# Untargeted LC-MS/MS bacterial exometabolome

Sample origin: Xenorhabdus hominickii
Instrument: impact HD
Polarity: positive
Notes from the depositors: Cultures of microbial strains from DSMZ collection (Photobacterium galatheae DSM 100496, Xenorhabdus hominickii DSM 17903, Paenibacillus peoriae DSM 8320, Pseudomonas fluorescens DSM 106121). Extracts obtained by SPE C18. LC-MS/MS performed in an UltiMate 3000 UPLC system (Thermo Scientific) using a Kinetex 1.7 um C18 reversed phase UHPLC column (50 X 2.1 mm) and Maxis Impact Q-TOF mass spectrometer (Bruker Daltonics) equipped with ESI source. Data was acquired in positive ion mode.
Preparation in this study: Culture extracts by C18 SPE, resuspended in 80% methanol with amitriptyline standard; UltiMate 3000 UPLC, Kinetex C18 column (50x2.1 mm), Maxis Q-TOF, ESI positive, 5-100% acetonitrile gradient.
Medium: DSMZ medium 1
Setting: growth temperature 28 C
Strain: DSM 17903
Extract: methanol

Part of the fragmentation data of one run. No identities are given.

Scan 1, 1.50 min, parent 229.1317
116.031 (100) 86.049 (68) 70.014 (26) 159.060 (7) 69.018 (7) 141.067 (5) 117.034 (4) 113.067 (4) 87.052 (4) 84.992 (2)

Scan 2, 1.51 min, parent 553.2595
229.095 (100) 127.049 (76) 155.048 (74) 553.260 (46) 399.179 (23) 325.137 (21) 496.235 (20) 268.111 (18) 422.194 (17) 230.098 (15) 286.123 (15) 171.046 (13) 250.098 (12) 70.014 (10) 132.028 (8) 497.236 (8) 128.051 (8) 400.181 (6) 423.196 (5) 297.140 (5) 156.051 (4) 394.201 (4) 228.075 (4) 269.114 (4) 287.131 (4) 456.202 (3) 116.030 (3) 167.050 (3)

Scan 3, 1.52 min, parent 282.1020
136.026 (100) 188.043 (60) 146.026 (48) 144.046 (18) 118.026 (11) 159.059 (10) 120.042 (7) 132.044 (6) 189.046 (6) 137.032 (6) 123.040 (5) 147.028 (5) 170.029 (4) 152.023 (3) 142.030 (3) 110.029 (3) 98.933 (3) 143.038 (3) 205.070 (2) 118.997 (2) 130.030 (2)

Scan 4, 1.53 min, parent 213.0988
170.038 (100) 150.935 (73) 213.098 (69) 122.058 (65) 86.013 (64) 132.921 (51) 185.100 (48) 114.015 (47) 139.088 (45) 168.949 (24) 72.030 (20) 67.998 (17) 167.087 (15) 90.902 (13) 169.029 (12) 148.938 (10) 72.887 (10) 100.032 (9) 171.044 (9) 110.054 (7) 167.940 (7) 196.070 (7) 158.000 (6) 123.061 (6) 70.907 (6) 149.926 (6) 168.070 (6) 108.916 (6)

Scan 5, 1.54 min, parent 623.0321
623.032 (100) 540.003 (66) 558.015 (24) 477.984 (23) 475.989 (14) 393.961 (12) 455.981 (11) 415.964 (10) 413.968 (8) 541.002 (7) 331.941 (6) 351.948 (5) 289.926 (5) 353.942 (4)

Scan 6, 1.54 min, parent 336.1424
189.059 (100) 120.041 (63) 86.013 (40) 215.961 (26) 197.949 (20) 190.062 (9) 292.970 (7) 116.947 (6) 119.921 (6) 179.937 (6) 137.936 (5) 121.045 (5) 175.058 (5) 101.908 (5) 98.933 (5) 155.951 (4) 194.972 (4) 275.081 (4) 134.961 (4) 293.090 (3) 67.999 (3) 212.985 (3) 196.968 (3) 214.983 (3) 296.096 (3) 195.978 (3) 125.032 (3) 136.038 (3)

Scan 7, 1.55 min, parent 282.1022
136.025 (100) 188.043 (36) 146.025 (26) 137.027 (7) 144.046 (6) 123.041 (5) 118.995 (5) 120.041 (5) 205.072 (5) 159.058 (5) 118.028 (4) 132.045 (4) 152.023 (4) 143.039 (4) 170.028 (3) 116.031 (3) 147.028 (3) 110.029 (3) 116.945 (3) 189.044 (2) 124.972 (2)

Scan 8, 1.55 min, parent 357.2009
136.027 (100) 139.051 (98) 209.066 (84) 226.095 (41) 167.050 (40) 141.067 (37) 244.107 (37) 211.081 (33) 169.066 (32) 357.201 (29) 84.034 (26) 277.101 (25) 129.062 (25) 130.049 (19) 198.099 (19) 208.084 (19) 282.101 (18) 315.100 (18) 163.042 (16) 313.108 (15) 70.013 (14) 311.190 (14) 147.039 (14) 331.126 (14) 140.055 (14) 86.050 (13) 110.030 (13) 331.202 (11)

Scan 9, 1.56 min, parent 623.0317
623.032 (100) 540.003 (71) 477.984 (30) 558.014 (27) 475.988 (15) 455.981 (14) 393.960 (13) 415.964 (10) 541.005 (9) 413.970 (8) 351.948 (6) 331.939 (6) 291.921 (4) 457.975 (4) 287.931 (4) 353.944 (4) 478.980 (4) 559.021 (4) 289.928 (3)

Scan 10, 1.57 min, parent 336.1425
189.059 (100) 120.041 (58) 86.013 (30) 215.960 (26) 197.948 (11) 101.907 (10) 190.063 (7) 179.935 (5) 292.970 (5) 98.932 (5) 155.949 (4) 152.973 (4) 194.972 (4) 84.033 (4) 119.920 (4) 213.099 (4) 171.047 (4) 175.058 (4) 87.017 (3) 103.012 (3) 127.049 (3) 121.045 (3) 110.030 (3) 212.988 (3) 116.946 (2) 293.092 (2) 158.028 (2) 214.990 (2)

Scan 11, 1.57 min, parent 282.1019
136.025 (100) 188.042 (19) 146.027 (11) 137.028 (6) 123.041 (5) 144.046 (4) 152.023 (3) 118.995 (3) 118.026 (3) 116.032 (2) 147.031 (2) 159.060 (2) 205.072 (2)

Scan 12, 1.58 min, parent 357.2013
136.025 (100) 139.051 (64) 209.066 (61) 277.100 (32) 141.065 (29) 167.052 (22) 357.202 (19) 104.991 (18) 226.097 (18) 129.064 (18) 211.084 (15) 244.107 (13) 181.070 (13) 130.047 (12) 163.045 (12) 169.066 (12) 116.031 (11) 86.014 (11) 86.050 (11) 84.033 (11) 137.042 (11) 155.050 (10) 331.117 (10) 110.029 (10) 70.013 (9) 313.112 (9) 143.044 (9) 340.174 (9)

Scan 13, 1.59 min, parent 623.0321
623.032 (100) 540.002 (69) 477.984 (27) 558.015 (26) 475.988 (16) 393.961 (16) 455.981 (14) 415.966 (11) 413.968 (11) 541.006 (11) 331.940 (7) 351.947 (7) 559.018 (4) 395.955 (4) 289.926 (4) 457.978 (4)

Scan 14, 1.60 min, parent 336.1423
189.059 (100) 120.041 (61) 86.013 (37) 215.960 (26) 197.949 (17) 190.062 (9) 292.970 (7) 179.934 (7) 121.045 (6) 194.973 (5) 101.906 (5) 134.959 (4) 129.064 (4) 195.087 (3) 110.029 (3) 98.932 (3) 175.057 (3) 116.947 (3) 137.935 (3) 155.948 (3) 119.922 (3) 103.011 (3) 217.958 (3) 257.075 (2) 157.044 (2) 198.958 (2) 274.961 (2) 130.028 (2)

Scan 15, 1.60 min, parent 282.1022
136.025 (100) 188.042 (21) 146.026 (11) 123.039 (7) 137.029 (6) 70.014 (4) 118.995 (4) 116.946 (3) 134.959 (3) 152.022 (3) 144.046 (3) 102.925 (2) 130.028 (2) 84.032 (2) 120.041 (2) 145.971 (2) 98.932 (2) 150.041 (2)

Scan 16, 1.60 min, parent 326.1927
136.025 (100) 213.099 (96) 195.086 (57) 250.072 (35) 116.030 (31) 70.014 (23) 287.075 (16) 285.034 (16) 186.900 (14) 98.017 (10) 214.102 (9) 196.087 (9) 296.095 (9) 302.088 (9) 303.048 (8) 86.049 (8) 141.067 (8) 188.896 (7) 238.095 (7) 167.086 (6) 192.932 (6) 305.087 (6) 210.946 (6) 181.069 (5) 125.033 (5) 137.030 (5) 152.975 (5) 212.115 (5)

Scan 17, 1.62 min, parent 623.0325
623.031 (100) 540.003 (75) 558.014 (27) 477.984 (27) 393.962 (15) 475.988 (14) 455.981 (13) 415.964 (11) 413.969 (9) 541.007 (8) 331.940 (7) 351.948 (5) 353.944 (5) 457.978 (5) 559.015 (3)

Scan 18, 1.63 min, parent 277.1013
136.039 (100) 98.932 (52) 107.007 (49) 134.959 (45) 120.041 (38) 116.946 (35) 259.125 (32) 91.008 (31) 150.936 (29) 175.056 (26) 152.974 (25) 171.044 (17) 277.102 (13) 132.921 (13) 86.013 (13) 114.015 (13) 170.037 (12) 231.128 (12) 186.100 (12) 70.014 (11) 194.990 (10) 119.009 (9) 137.043 (8) 209.956 (8) 127.047 (8) 147.010 (7) 84.034 (7) 143.046 (7)

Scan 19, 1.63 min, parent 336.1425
189.059 (100) 120.042 (54) 86.013 (44) 215.960 (24) 197.948 (13) 190.063 (7) 179.933 (7) 121.044 (5) 116.946 (5) 292.970 (5) 101.907 (5) 171.047 (4) 70.014 (4) 119.921 (3) 103.010 (3) 134.959 (3) 98.932 (3) 137.934 (3) 217.960 (3) 212.984 (3) 136.038 (3) 233.107 (2) 175.059 (2) 155.948 (2) 114.014 (2) 67.996 (2) 194.974 (2)

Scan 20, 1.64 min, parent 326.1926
213.099 (100) 136.026 (85) 116.031 (36) 195.087 (35) 70.014 (21) 250.073 (20) 214.101 (17) 98.931 (14) 303.047 (13) 305.090 (12) 86.050 (12) 186.900 (11) 167.088 (9) 210.948 (9) 285.035 (8) 273.088 (7) 267.022 (7) 137.029 (7) 287.075 (7) 181.068 (7) 296.093 (6) 150.935 (6) 243.018 (6) 138.018 (5) 238.100 (5) 251.111 (5) 125.034 (5) 211.119 (5)

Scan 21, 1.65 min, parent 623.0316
623.032 (100) 540.003 (86) 477.984 (35) 558.014 (30) 393.960 (18) 455.981 (17) 475.989 (16) 415.965 (12) 413.967 (11) 541.005 (10) 331.940 (10) 351.948 (7) 289.927 (5) 353.943 (4) 478.983 (4) 287.932 (4)

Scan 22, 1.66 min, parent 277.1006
136.040 (100) 98.931 (51) 107.006 (47) 120.041 (37) 116.946 (35) 259.125 (33) 91.009 (31) 134.960 (27) 175.056 (26) 171.046 (21) 170.037 (21) 152.973 (17) 86.012 (14) 186.098 (13) 150.935 (12) 114.015 (12) 147.010 (11) 132.922 (11) 231.126 (10) 194.987 (10) 277.101 (10) 119.010 (9) 129.028 (8) 112.994 (8) 130.028 (8) 70.015 (7) 84.034 (7) 203.059 (7)

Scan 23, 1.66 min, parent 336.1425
189.059 (100) 120.041 (60) 86.013 (37) 215.960 (26) 197.948 (14) 190.062 (9) 292.970 (7) 101.907 (6) 179.934 (6) 119.921 (5) 121.044 (5) 194.974 (4) 155.949 (4) 103.011 (4) 98.932 (4) 293.093 (4) 110.030 (3) 196.971 (3) 171.046 (3) 175.054 (3) 67.999 (3) 233.107 (3) 86.050 (2) 127.047 (2) 176.961 (2) 87.017 (2) 261.102 (2) 273.094 (2)

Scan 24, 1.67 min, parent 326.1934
213.099 (100) 136.025 (66) 116.031 (33) 70.014 (28) 195.086 (25) 214.103 (12) 250.074 (12) 86.049 (11) 285.038 (11) 98.932 (9) 305.086 (9) 303.048 (9) 181.070 (8) 116.945 (8) 134.960 (8) 186.902 (8) 196.090 (7) 243.023 (6) 296.092 (6) 210.946 (6) 98.016 (6) 302.085 (6) 260.078 (6) 257.036 (6) 167.087 (5) 267.022 (5) 110.030 (5) 261.032 (5)

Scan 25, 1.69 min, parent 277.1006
136.039 (100) 107.007 (57) 98.931 (56) 120.042 (35) 116.946 (34) 91.008 (31) 134.960 (30) 259.125 (27) 175.057 (25) 152.973 (24) 150.934 (19) 170.039 (19) 171.045 (18) 114.013 (16) 86.012 (15) 277.101 (14) 186.100 (12) 84.034 (11) 119.009 (10) 231.126 (9) 132.922 (9) 112.994 (9) 194.986 (8) 143.045 (7) 147.008 (7) 130.027 (7) 112.035 (6) 137.043 (6)

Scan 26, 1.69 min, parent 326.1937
213.099 (100) 136.025 (46) 116.030 (27) 195.086 (24) 70.014 (20) 98.931 (12) 303.048 (11) 116.945 (9) 86.050 (9) 243.023 (9) 214.102 (9) 250.070 (8) 186.900 (7) 285.036 (7) 98.015 (7) 261.032 (7) 134.959 (6) 181.069 (6) 305.089 (6) 210.949 (6) 302.087 (5) 152.973 (5) 257.036 (5) 167.086 (4) 287.077 (4) 186.094 (4) 84.033 (4) 211.120 (4)

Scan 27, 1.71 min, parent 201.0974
98.931 (100) 116.945 (80) 134.960 (75) 152.974 (60) 160.972 (8) 86.050 (5) 118.979 (5) 145.943 (5) 157.978 (4) 136.996 (4) 117.947 (4) 140.981 (4) 123.016 (4) 118.929 (4) 102.925 (4) 135.964 (4) 150.925 (3) 185.966 (3) 153.978 (3) 113.999 (3) 148.928 (3) 128.071 (3) 158.972 (3) 71.902 (3) 70.013 (3) 156.971 (2) 136.967 (2) 108.040 (2)

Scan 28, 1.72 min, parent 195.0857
98.016 (100) 195.086 (70) 150.935 (58) 132.921 (33) 70.014 (23) 168.948 (21) 116.946 (10) 90.903 (10) 99.020 (8) 98.931 (6) 173.954 (6) 142.919 (6) 72.887 (5) 70.906 (5) 138.031 (4) 71.018 (4) 155.942 (3) 148.940 (3) 130.926 (3) 151.935 (2) 108.916 (2) 134.959 (2)

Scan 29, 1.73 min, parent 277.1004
136.039 (100) 116.946 (48) 107.007 (45) 98.931 (44) 134.960 (33) 120.042 (32) 175.057 (29) 91.009 (28) 259.123 (27) 152.974 (23) 150.934 (21) 170.038 (20) 171.045 (17) 84.034 (14) 186.100 (13) 194.990 (12) 114.014 (12) 231.127 (11) 132.921 (11) 147.009 (11) 277.102 (10) 86.013 (9) 119.010 (9) 129.030 (8) 137.041 (7) 112.994 (7) 112.035 (6) 260.129 (6)

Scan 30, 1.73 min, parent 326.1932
213.099 (100) 136.025 (34) 116.030 (28) 303.048 (24) 70.015 (20) 98.931 (17) 86.049 (17) 243.021 (17) 195.086 (16) 134.960 (14) 305.087 (14) 116.947 (13) 214.101 (13) 261.035 (11) 181.068 (10) 302.087 (9) 186.899 (8) 285.036 (8) 183.120 (8) 250.075 (7) 211.120 (7) 98.015 (6) 257.038 (5) 153.068 (5) 152.974 (5) 251.113 (5) 287.076 (5) 210.945 (5)

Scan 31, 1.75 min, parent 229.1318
116.030 (100) 86.049 (65) 70.014 (25) 141.067 (9) 113.067 (7) 117.034 (5) 69.018 (5) 84.993 (3) 87.053 (3) 112.994 (2)

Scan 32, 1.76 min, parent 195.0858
98.016 (100) 195.085 (52) 150.935 (40) 70.014 (23) 132.921 (21) 168.948 (13) 90.901 (9) 173.956 (6) 116.947 (5) 70.907 (5) 72.886 (4) 108.917 (4) 151.089 (4) 99.020 (4) 148.936 (3) 88.921 (3) 155.940 (3) 98.933 (2) 138.027 (2) 152.971 (2) 130.927 (2)

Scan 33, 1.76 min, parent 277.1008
136.039 (100) 98.931 (66) 107.007 (61) 116.946 (50) 134.960 (49) 91.008 (32) 175.057 (30) 120.041 (29) 170.037 (28) 259.125 (25) 171.045 (23) 152.974 (23) 150.936 (17) 132.922 (17) 84.033 (14) 231.126 (12) 86.013 (12) 114.014 (11) 194.991 (11) 119.009 (10) 186.099 (10) 209.956 (9) 137.041 (8) 112.036 (8) 147.010 (8) 176.977 (7) 86.050 (7) 203.057 (7)

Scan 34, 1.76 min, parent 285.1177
110.030 (100) 212.093 (30) 120.042 (27) 141.066 (26) 285.119 (17) 98.931 (14) 257.121 (12) 82.005 (11) 70.015 (10) 152.025 (9) 116.945 (8) 268.092 (7) 130.029 (6) 113.068 (6) 155.051 (6) 224.096 (6) 213.096 (6) 134.959 (6) 166.031 (5) 173.061 (5) 111.035 (5) 211.083 (4) 133.026 (4) 84.033 (4) 112.993 (4) 150.041 (4) 151.045 (4) 92.999 (3)

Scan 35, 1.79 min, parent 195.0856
98.016 (100) 195.086 (56) 150.936 (48) 70.014 (22) 132.921 (18) 90.902 (9) 168.948 (8) 138.028 (4) 148.939 (4) 70.907 (4) 155.942 (4) 98.932 (4) 99.020 (4) 134.960 (4) 88.923 (4) 173.954 (4) 72.886 (4) 151.089 (3) 151.938 (3) 142.917 (2) 116.947 (2)

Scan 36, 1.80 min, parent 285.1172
110.030 (100) 212.093 (43) 141.067 (33) 120.042 (31) 150.043 (22) 285.118 (21) 257.118 (13) 211.082 (13) 151.048 (10) 121.043 (10) 116.945 (10) 84.033 (9) 213.096 (9) 111.035 (8) 152.973 (8) 152.023 (7) 261.035 (7) 169.067 (7) 188.045 (7) 173.062 (7) 98.930 (7) 110.057 (7) 166.030 (6) 268.090 (6) 113.066 (6) 134.962 (5) 83.012 (5) 195.089 (5)

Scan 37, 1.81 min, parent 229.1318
116.030 (100) 86.050 (63) 70.014 (31) 113.066 (7) 141.067 (6) 117.034 (6) 69.019 (5) 87.053 (2)

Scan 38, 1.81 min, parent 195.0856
98.016 (100) 195.086 (43) 150.935 (37) 132.921 (25) 70.014 (15) 90.902 (12) 168.948 (10) 72.887 (8) 108.917 (5) 173.954 (5) 70.907 (4) 142.919 (3) 116.944 (3) 138.032 (3) 155.941 (3) 99.018 (3) 88.921 (3) 67.997 (3) 134.960 (2) 130.926 (2) 169.950 (2) 100.900 (2) 111.946 (2)

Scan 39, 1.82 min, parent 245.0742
141.030 (100) 197.065 (75) 169.066 (49) 86.013 (18) 83.998 (14) 181.068 (12) 110.029 (10) 198.068 (10) 200.991 (9) 185.965 (9) 142.033 (7) 158.028 (6) 156.996 (6) 114.069 (4) 120.041 (4) 167.950 (3) 104.009 (3) 114.012 (3) 130.028 (3) 170.070 (3) 123.054 (3) 179.050 (3) 171.081 (3) 67.997 (3) 201.075 (3) 140.979 (2) 169.030 (2) 166.032 (2)

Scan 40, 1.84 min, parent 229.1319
116.031 (100) 86.049 (66) 70.014 (32) 117.034 (6) 141.067 (5) 113.066 (4) 69.018 (3) 87.053 (3)

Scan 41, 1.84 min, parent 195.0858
98.016 (100) 150.935 (68) 195.086 (48) 132.921 (36) 70.014 (22) 168.949 (13) 70.907 (9) 90.902 (9) 138.030 (8) 148.939 (7) 72.887 (7) 98.932 (6) 173.953 (6) 116.945 (5) 108.916 (4) 155.943 (4) 129.958 (4) 100.899 (4) 88.922 (3) 142.918 (3) 99.020 (3) 130.927 (3) 134.961 (2) 141.030 (2) 149.934 (2) 106.936 (2)

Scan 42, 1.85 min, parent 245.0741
141.031 (100) 197.065 (70) 169.066 (43) 86.013 (17) 185.966 (10) 200.992 (9) 142.033 (9) 83.997 (8) 181.069 (7) 198.068 (6) 158.026 (6) 182.977 (5) 84.033 (5) 170.067 (5) 151.052 (4) 120.042 (4) 125.033 (4) 110.029 (4) 156.994 (4) 67.999 (3) 140.981 (3) 123.016 (3) 168.888 (3) 186.898 (3) 150.934 (3) 171.873 (2) 104.015 (2)

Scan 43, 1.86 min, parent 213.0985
150.935 (100) 132.922 (47) 168.948 (21) 90.902 (16) 139.088 (10) 108.917 (8) 72.886 (7) 142.920 (7) 148.939 (6) 70.908 (6) 167.085 (5) 167.942 (5) 130.925 (5) 149.074 (4) 173.954 (4) 114.015 (4) 149.930 (4) 86.050 (3) 72.030 (3) 67.998 (3) 112.070 (3) 88.921 (3) 170.042 (3) 213.099 (3) 86.013 (3) 70.016 (3) 104.994 (3) 84.033 (2)

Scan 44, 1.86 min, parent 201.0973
98.932 (100) 134.960 (72) 116.946 (70) 152.973 (51) 86.051 (14) 160.970 (7) 185.965 (6) 117.952 (6) 155.049 (5) 71.900 (5) 126.052 (5) 118.980 (4) 150.923 (4) 167.952 (4) 114.049 (4) 110.056 (4) 99.936 (3) 153.070 (3) 130.987 (3) 157.980 (3) 170.988 (3) 144.933 (3) 173.102 (3) 156.991 (2) 158.944 (2) 145.942 (2) 154.972 (2) 100.965 (2)

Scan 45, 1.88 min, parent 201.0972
98.931 (100) 116.946 (82) 134.959 (76) 152.973 (41) 86.049 (12) 145.944 (8) 185.965 (7) 148.928 (6) 160.974 (6) 128.068 (5) 136.992 (4) 117.948 (4) 99.013 (3) 71.899 (3) 141.066 (3) 99.936 (3) 140.978 (3) 135.961 (3) 114.055 (3) 150.927 (2) 100.963 (2) 102.925 (2) 156.996 (2) 165.072 (2)

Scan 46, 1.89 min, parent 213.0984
150.935 (100) 132.921 (58) 168.950 (19) 90.902 (16) 148.940 (11) 142.918 (9) 104.991 (7) 166.952 (5) 72.885 (5) 115.963 (5) 139.084 (5) 167.943 (5) 130.927 (4) 70.016 (4) 149.069 (4) 167.086 (4) 108.918 (4) 170.039 (3) 213.101 (3) 111.943 (3) 122.059 (3) 112.070 (3) 211.120 (2) 135.055 (2) 169.950 (2) 100.901 (2) 85.956 (2) 116.035 (2)

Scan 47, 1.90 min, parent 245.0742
141.031 (100) 197.065 (95) 169.066 (45) 86.013 (19) 83.997 (11) 185.966 (9) 200.991 (8) 198.071 (7) 142.035 (7) 186.898 (6) 120.041 (6) 110.030 (5) 170.070 (4) 151.055 (4) 181.067 (4) 167.951 (4) 158.028 (4) 84.034 (3) 67.997 (3) 125.035 (3) 156.992 (2) 182.976 (2) 167.054 (2) 185.042 (2) 104.989 (2) 129.066 (2) 201.075 (2)

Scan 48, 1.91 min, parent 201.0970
98.931 (100) 116.946 (74) 134.960 (53) 152.975 (50) 160.971 (11) 185.963 (10) 155.049 (7) 99.010 (6) 136.992 (6) 86.049 (5) 153.107 (4) 170.953 (4) 176.950 (4) 140.982 (3) 118.980 (3) 100.967 (3) 114.050 (3) 148.928 (3) 156.996 (2) 87.053 (2) 99.934 (2) 120.940 (2) 170.985 (2) 135.962 (2) 154.981 (2)

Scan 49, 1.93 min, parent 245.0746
141.031 (100) 197.065 (72) 169.066 (37) 86.014 (14) 83.997 (13) 200.990 (10) 185.965 (9) 198.067 (8) 142.034 (7) 156.994 (6) 181.068 (5) 186.899 (4) 110.028 (4) 151.053 (4) 67.997 (3) 182.979 (3) 170.071 (3) 104.009 (3) 86.049 (2) 154.039 (2) 158.028 (2)

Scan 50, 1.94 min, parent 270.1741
211.119 (100) 183.121 (78) 98.016 (33) 270.175 (28) 166.092 (24) 210.948 (20) 195.085 (19) 138.092 (18) 141.068 (17) 212.123 (15) 150.935 (11) 136.026 (11) 148.938 (11) 166.951 (10) 113.066 (8) 192.934 (8) 184.124 (7) 86.049 (6) 225.150 (6) 70.014 (5) 84.032 (5) 116.944 (4) 132.921 (4) 98.933 (4) 84.994 (4) 182.135 (3) 99.020 (3) 110.031 (3)

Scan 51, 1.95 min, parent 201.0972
98.931 (100) 116.947 (71) 134.960 (54) 152.973 (49) 136.995 (9) 155.048 (9) 160.971 (5) 118.981 (5) 71.901 (5) 86.049 (5) 185.966 (4) 139.969 (4) 84.033 (4) 99.013 (3) 153.978 (3) 140.979 (3) 99.935 (3) 100.964 (3) 148.928 (3) 122.022 (3) 127.050 (2) 150.924 (2) 163.962 (2) 170.984 (2) 123.017 (2) 176.952 (2) 137.994 (2) 120.940 (2)
